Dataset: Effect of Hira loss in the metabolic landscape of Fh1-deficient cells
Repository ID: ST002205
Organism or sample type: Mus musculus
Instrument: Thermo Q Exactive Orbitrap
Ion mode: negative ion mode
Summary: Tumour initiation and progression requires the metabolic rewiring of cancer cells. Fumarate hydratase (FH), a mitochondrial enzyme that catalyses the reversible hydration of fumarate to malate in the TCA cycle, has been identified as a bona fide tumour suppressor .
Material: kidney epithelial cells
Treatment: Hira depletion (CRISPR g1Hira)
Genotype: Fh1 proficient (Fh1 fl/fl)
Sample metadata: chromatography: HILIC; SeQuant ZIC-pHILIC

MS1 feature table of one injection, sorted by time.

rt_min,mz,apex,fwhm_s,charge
10.19,321.131,3.9e5,9,-
10.19,104.039,3.5e5,8,-
10.19,106.040,3.1e5,9,-
10.19,238.128,1.8e5,24,-
10.19,337.968,1.8e5,10,-
10.19,446.153,1.7e5,8,-
10.19,209.078,1.4e5,6,-
10.19,145.992,1.2e5,5,-
10.19,104.040,1.2e5,6,-
10.19,259.990,1.2e5,8,-
10.19,104.063,1.0e5,9,-
10.19,272.115,1.0e5,15,-
10.19,154.052,1.0e5,12,-
10.19,198.078,9.6e4,20,-
10.21,217.064,8.4e5,8,-
10.21,309.110,6.8e5,12,1
10.21,315.124,4.1e5,8,-
10.21,100.986,2.5e5,39,-
10.21,486.247,2.1e5,8,-
10.21,259.083,2.0e5,34,-
10.21,294.101,1.9e5,8,-
10.21,146.038,1.3e5,15,-
10.21,202.073,1.3e5,27,-
10.21,194.119,1.2e5,22,-
10.21,174.947,1.2e5,29,-
10.21,172.062,1.1e5,25,-
10.21,307.034,1.1e5,6,-
10.21,170.102,1.0e5,17,-
10.21,174.077,9.9e4,22,-
10.21,174.049,9.9e4,22,-
10.21,155.072,9.7e4,27,-
10.21,126.056,9.4e4,24,-
10.23,285.987,2.5e5,8,-
10.23,216.068,2.5e5,7,-
10.23,311.115,2.1e5,22,-
10.23,164.002,2.0e5,9,-
10.23,105.032,1.9e5,9,-
10.23,115.921,1.8e5,15,-
10.23,172.001,1.7e5,23,-
10.23,217.036,1.3e5,16,-
10.23,251.035,1.3e5,6,-
10.23,245.104,1.2e5,27,-
10.23,333.060,9.0e4,13,-
10.23,99.021,8.6e4,8,-
10.23,104.029,8.3e4,7,-
10.23,327.109,8.2e4,30,-
10.25,125.900,2.6e5,15,-
10.25,245.067,1.6e5,25,-
10.25,275.089,1.4e5,12,-
10.25,461.161,1.4e5,22,-
10.25,191.057,1.3e5,16,-
10.25,169.850,1.2e5,36,-
10.25,210.077,1.1e5,22,-
10.25,277.051,1.0e5,19,-
10.25,219.165,9.7e4,8,-
10.25,295.083,9.1e4,27,-
10.25,273.071,9.0e4,7,-
10.27,320.012,6.1e5,8,-
10.27,664.119,3.1e5,10,-
10.27,152.003,2.2e5,12,-
10.27,324.094,1.1e5,9,-
10.27,167.852,8.4e4,30,-
10.29,305.100,2.2e5,9,-
10.29,397.989,1.9e5,9,-
10.29,539.148,1.8e5,16,-
10.29,419.012,1.4e5,16,-
10.29,259.058,1.3e5,8,-
10.29,257.067,1.2e5,28,-
10.29,246.018,1.2e5,24,-
10.31,386.004,3.1e5,10,-
10.31,388.002,2.7e5,10,-
10.31,326.125,2.0e5,18,-
10.31,217.083,2.0e5,9,-
10.31,379.137,1.7e5,18,-
10.31,488.163,1.5e5,7,-
10.31,359.170,1.3e5,7,-
10.31,256.087,1.1e5,8,-
10.33,138.056,9.3e4,7,-
10.33,478.082,8.7e4,10,-
10.35,87.045,1.1e6,198,-
10.36,306.063,8.9e5,15,-
10.36,74.025,7.9e5,6,-
10.36,446.092,6.3e5,23,-
10.36,517.166,4.2e5,30,-
10.36,225.100,2.4e5,8,-
10.36,125.900,2.3e5,7,-
10.36,444.076,1.5e5,9,-
10.36,223.029,1.4e5,28,-
10.36,254.079,1.4e5,6,-
10.36,306.043,1.3e5,9,-
10.36,154.088,1.2e5,45,-
10.36,328.156,1.1e5,8,-
10.36,653.141,1.1e5,10,-
10.36,153.533,9.9e4,8,-
10.36,228.100,9.8e4,17,-
10.36,264.162,9.4e4,10,-
10.36,543.116,9.0e4,8,-
10.38,220.147,5.0e5,537,-
10.38,251.166,1.8e5,36,-
10.38,243.028,1.6e5,5,-
10.38,541.058,1.6e5,20,-
10.38,406.003,1.2e5,9,-
10.38,141.067,1.1e5,3,-
10.38,636.146,1.1e5,15,-
10.38,99.056,1.0e5,11,-
10.38,248.024,1.0e5,14,-
10.40,272.090,1.0e6,21,1
10.40,521.134,8.8e5,9,1
10.40,96.970,7.8e5,5,-
10.40,146.038,3.9e5,17,-
10.40,288.067,3.5e5,16,-
10.40,824.249,1.9e5,10,-
10.40,146.094,1.7e5,8,-
10.40,171.078,1.7e5,7,-
10.40,71.014,1.5e5,37,-
10.40,76.771,1.5e5,16,-
10.40,260.089,1.2e5,17,-
10.40,155.108,1.2e5,6,-
10.42,218.067,9.4e5,14,-
10.42,245.078,2.8e5,13,-
10.42,262.088,1.8e5,10,-
10.42,177.034,1.3e5,14,-
10.42,92.022,1.2e5,38,-
10.44,146.051,1.1e6,11,-
10.44,74.024,4.2e5,7,-
10.44,145.999,3.9e5,10,-
10.44,134.061,2.9e5,51,-
10.44,306.049,2.1e5,21,-
10.44,293.100,1.6e5,15,-
10.44,146.064,1.5e5,11,-
10.44,129.541,1.5e5,13,-
10.46,85.029,3.8e5,18,-
10.46,809.157,3.4e5,11,1
10.46,260.024,3.4e5,9,-
10.46,125.900,3.0e5,9,-
10.46,245.972,1.5e5,9,-
10.46,306.217,1.5e5,16,-
10.46,143.046,1.3e5,14,-
10.48,147.043,1.1e6,11,-
10.48,357.135,1.0e6,13,1
10.48,540.055,9.9e5,18,-
10.48,84.009,6.9e5,99,-
10.48,78.959,2.3e5,8,-
10.48,404.055,2.2e5,23,-
10.48,309.085,1.8e5,17,-
10.50,315.082,8.8e5,10,-
10.50,129.033,5.4e5,74,-
10.50,635.144,3.9e5,25,-
10.50,295.094,3.0e5,13,-
10.50,475.113,2.4e5,15,-
10.50,239.060,1.8e5,37,-
10.50,215.010,1.7e5,35,-
10.50,99.045,1.4e5,18,-
10.52,110.985,7.8e5,13,-
10.52,328.059,7.6e5,30,-
10.52,156.013,3.0e5,204,-
10.52,98.025,2.9e5,13,-
10.52,146.057,2.6e5,13,-
10.52,267.073,2.6e5,12,-
10.52,307.115,2.4e5,10,-
10.52,244.023,1.7e5,14,-
10.52,205.160,1.7e5,11,-
10.52,257.079,1.6e5,7,-
10.52,518.169,1.4e5,5,-
10.52,258.039,1.4e5,10,-
10.52,202.004,1.4e5,10,-
10.52,183.971,1.4e5,15,-
10.52,85.004,1.3e5,8,-
10.52,130.096,1.2e5,8,-
10.52,497.095,1.2e5,13,-
10.52,166.041,1.2e5,8,-
10.52,335.075,1.1e5,10,-
10.54,146.001,2.5e5,8,-
10.54,488.164,2.4e5,13,-
10.54,188.963,2.2e5,10,-
10.56,275.089,1.0e6,9,1
10.56,78.959,3.0e5,14,-
10.56,144.111,1.8e5,29,-
10.56,418.070,1.6e5,14,-
10.56,141.092,1.4e5,32,-
10.56,139.023,9.5e4,5,-
10.58,174.089,8.1e5,9,1
10.58,121.041,2.9e5,87,-
10.58,266.941,2.5e5,10,-
10.58,259.083,1.2e5,20,-
10.58,137.025,1.0e5,20,-
10.58,305.939,1.0e5,7,-
10.58,99.022,8.4e4,16,-
10.59,187.073,3.0e5,10,-
10.59,116.035,2.6e5,14,-
10.59,232.060,2.1e5,12,-
10.59,397.989,1.8e5,14,-
10.59,107.050,1.2e5,9,-
10.59,141.003,1.1e5,7,-
10.59,113.036,8.8e4,9,-
10.59,169.066,8.2e4,20,-
10.61,131.083,5.8e5,9,-
10.61,386.004,1.8e5,15,-
10.61,538.148,1.8e5,8,-
10.61,539.149,1.6e5,9,-
10.61,78.919,1.3e5,14,-
10.63,175.025,5.5e5,10,-
10.63,125.900,2.9e5,12,-
10.63,95.980,2.7e5,165,-
10.63,116.929,1.1e5,10,-
10.63,232.925,1.1e5,12,-
10.63,258.922,1.0e5,13,-
10.63,185.057,8.6e4,9,-
10.63,371.077,8.3e4,6,-
10.65,145.051,1.8e5,61,-
10.65,406.002,1.2e5,7,-
10.67,221.119,2.4e5,123,-
10.67,254.883,1.4e5,8,-
10.67,157.014,9.9e4,10,-
10.67,171.078,9.4e4,22,-
10.67,172.001,9.1e4,14,-
10.67,83.014,8.9e4,28,-
10.67,155.002,8.8e4,5,-
10.69,194.906,3.9e5,13,-
10.69,204.052,3.0e5,9,-
10.69,132.024,2.4e5,3,-
10.69,252.885,1.8e5,8,-
10.69,80.917,1.7e5,18,-
10.69,262.070,1.6e5,10,-
10.69,268.740,1.2e5,12,-
10.69,265.084,1.1e5,9,-
10.69,568.157,9.2e4,7,-
10.69,166.023,9.2e4,20,-
10.69,88.004,8.9e4,9,-
10.69,339.051,8.8e4,6,-
10.71,243.063,4.8e5,9,-
10.71,383.974,1.7e5,7,-
10.73,305.996,2.5e5,8,-
10.73,461.097,1.5e5,6,-
10.73,178.816,1.1e5,9,-
10.73,198.992,1.1e5,15,-
10.73,154.948,1.0e5,12,-
10.73,483.079,1.0e5,7,-
10.73,185.065,8.7e4,15,-
10.75,103.999,7.2e5,7,-
10.75,474.148,2.5e5,12,1
10.75,158.127,2.4e5,371,-
10.75,198.955,1.9e5,124,-
10.77,78.959,6.2e5,5,-
10.77,154.012,5.0e5,10,-
10.77,343.118,4.5e5,10,1
10.77,71.014,2.6e5,15,-
10.77,266.741,1.2e5,14,-
10.77,796.228,1.0e5,3,-
10.77,265.068,1.0e5,9,-
10.77,231.956,8.8e4,5,-
10.79,287.050,6.7e5,9,1
10.79,160.062,6.4e5,12,-
10.79,236.174,3.6e5,526,-
10.79,85.029,3.2e5,18,-
10.79,291.084,1.8e5,10,-
10.79,135.971,1.6e5,30,-
10.79,272.055,1.6e5,14,-
10.79,115.921,1.2e5,8,-
10.81,114.020,8.2e5,16,-
10.81,133.028,4.3e5,16,-
10.81,631.201,1.8e5,6,-
10.81,341.110,1.2e5,27,-
10.81,116.007,9.9e4,7,-
10.83,84.009,7.3e5,17,-
10.83,315.097,6.7e5,9,1
10.83,337.079,1.4e5,12,-
10.83,133.087,1.1e5,31,-
10.83,448.135,1.0e5,6,-
10.84,125.900,2.6e5,13,-
10.84,86.025,1.9e5,46,-
10.84,131.990,1.7e5,17,-
10.84,132.070,1.6e5,16,-
10.84,194.082,9.2e4,12,-
10.86,159.030,2.8e5,51,-
10.86,177.092,9.7e4,17,-
10.86,134.865,8.5e4,6,-
10.88,489.144,4.5e5,23,1
10.88,226.068,1.1e5,20,-
10.88,681.229,1.1e5,9,-
10.88,256.237,9.3e4,14,-
10.90,95.962,2.3e5,8,-
10.90,187.025,1.5e5,24,-
10.90,213.017,9.4e4,8,-
10.92,228.065,1.0e6,21,1
10.92,200.070,4.0e5,20,-
10.92,365.125,3.5e5,17,-
10.92,349.121,3.5e5,23,-
10.92,74.024,2.7e5,9,-
10.92,211.134,1.1e5,40,-
10.94,334.127,2.1e5,12,-
10.94,196.073,1.3e5,8,-
10.94,229.060,1.1e5,18,-
10.94,343.092,1.1e5,8,-
10.96,280.036,1.1e6,16,-
10.96,226.049,6.4e5,22,-
10.96,427.126,5.0e5,16,1
10.96,125.900,3.1e5,7,-
10.96,138.980,2.2e5,18,-
10.96,218.036,1.9e5,17,-
10.96,98.974,1.3e5,20,-
10.96,166.028,1.1e5,17,-
10.96,731.258,1.1e5,13,-
10.96,118.952,9.4e4,16,-
10.96,244.049,9.3e4,10,-
10.98,548.192,3.7e5,14,1
10.98,154.028,3.3e5,22,-
10.98,242.080,2.0e5,18,-
10.98,96.973,1.3e5,9,-
10.98,244.072,1.1e5,12,-
10.98,260.036,9.4e4,10,-
11.00,243.099,1.0e6,10,1
11.00,95.962,2.1e5,13,-
11.00,181.015,1.1e5,14,-
11.02,382.551,3.2e5,12,2
11.02,766.109,1.7e5,10,-
11.02,154.037,1.4e5,27,-
11.02,576.214,1.4e5,7,-
11.02,223.134,8.5e4,20,-
11.02,423.031,8.2e4,13,-
11.04,217.083,1.1e6,10,1
11.04,131.035,4.2e5,128,-
11.04,111.009,2.0e5,52,-
11.04,296.039,1.4e5,10,-
11.04,283.106,1.4e5,13,-
11.04,180.952,1.2e5,20,-
11.04,322.037,9.4e4,25,-
11.06,112.041,6.2e5,6,-
11.06,85.029,3.5e5,14,-
11.06,125.900,2.8e5,7,-
11.06,381.204,1.1e5,20,-
11.06,449.108,1.1e5,15,-
11.06,155.072,8.7e4,52,-
11.08,121.030,1.0e6,24,-
11.08,173.009,4.0e5,12,-
11.10,104.035,3.9e5,31,-
11.10,202.036,1.2e5,9,-
11.11,129.033,4.0e5,16,-
11.11,201.077,2.3e5,35,-
11.11,192.023,1.2e5,44,-
11.11,239.112,9.9e4,15,-
11.11,248.078,8.3e4,9,-
11.13,144.111,2.0e5,343,-
11.13,298.115,1.3e5,18,-
11.13,215.093,1.3e5,28,-
11.15,280.104,2.7e5,10,1
11.15,80.917,2.6e5,8,-
11.15,370.082,2.0e5,10,-
11.15,545.190,1.7e5,12,-
11.15,269.104,1.7e5,30,-
11.15,111.020,1.3e5,79,-
11.15,239.023,1.2e5,15,-
11.15,148.044,1.2e5,46,-
11.15,382.102,9.5e4,10,-
11.17,154.062,1.1e6,14,-
11.17,190.018,1.1e6,10,-
11.17,242.052,4.8e5,15,-
11.17,185.057,4.2e5,7,-
11.17,306.095,3.5e5,24,-
11.17,325.126,2.7e5,12,-
11.17,125.900,2.5e5,7,-
11.17,179.048,2.4e5,6,-
11.17,321.088,2.3e5,24,-
11.17,177.041,2.2e5,22,-
11.17,284.099,2.0e5,17,-
11.17,216.088,1.9e5,21,-
11.17,310.130,1.4e5,23,-
11.17,239.078,1.2e5,10,-
11.17,296.114,1.2e5,24,-
11.17,288.066,1.1e5,16,-
11.17,155.035,1.1e5,32,-
11.17,199.098,1.1e5,20,-
11.17,242.104,9.2e4,24,-
11.17,386.183,8.5e4,22,-
11.17,299.015,8.2e4,12,-
11.19,269.090,9.3e5,9,1
11.19,274.105,4.7e5,9,-
11.19,304.061,4.2e5,22,-
11.19,282.034,4.0e5,9,-
11.19,349.163,3.8e5,15,1
11.19,167.997,3.6e5,9,-
11.19,362.123,3.4e5,10,-
11.19,326.125,2.0e5,20,-
11.19,288.084,1.7e5,9,-
11.19,725.253,1.7e5,9,-
11.19,158.054,1.1e5,34,-
11.19,162.041,1.0e5,20,-
11.19,311.114,9.8e4,24,-
11.19,369.122,8.6e4,12,-
11.19,291.050,8.3e4,6,-
11.19,84.045,8.2e4,9,-
11.21,134.047,8.5e5,22,-
11.21,222.062,6.6e5,12,-
11.21,122.025,6.0e5,12,-
11.21,277.034,4.7e5,9,-
11.21,363.099,4.0e5,10,-
11.21,141.020,2.6e5,38,-
11.21,78.919,2.4e5,22,-
11.21,547.170,2.3e5,6,-
11.21,555.155,1.9e5,6,-
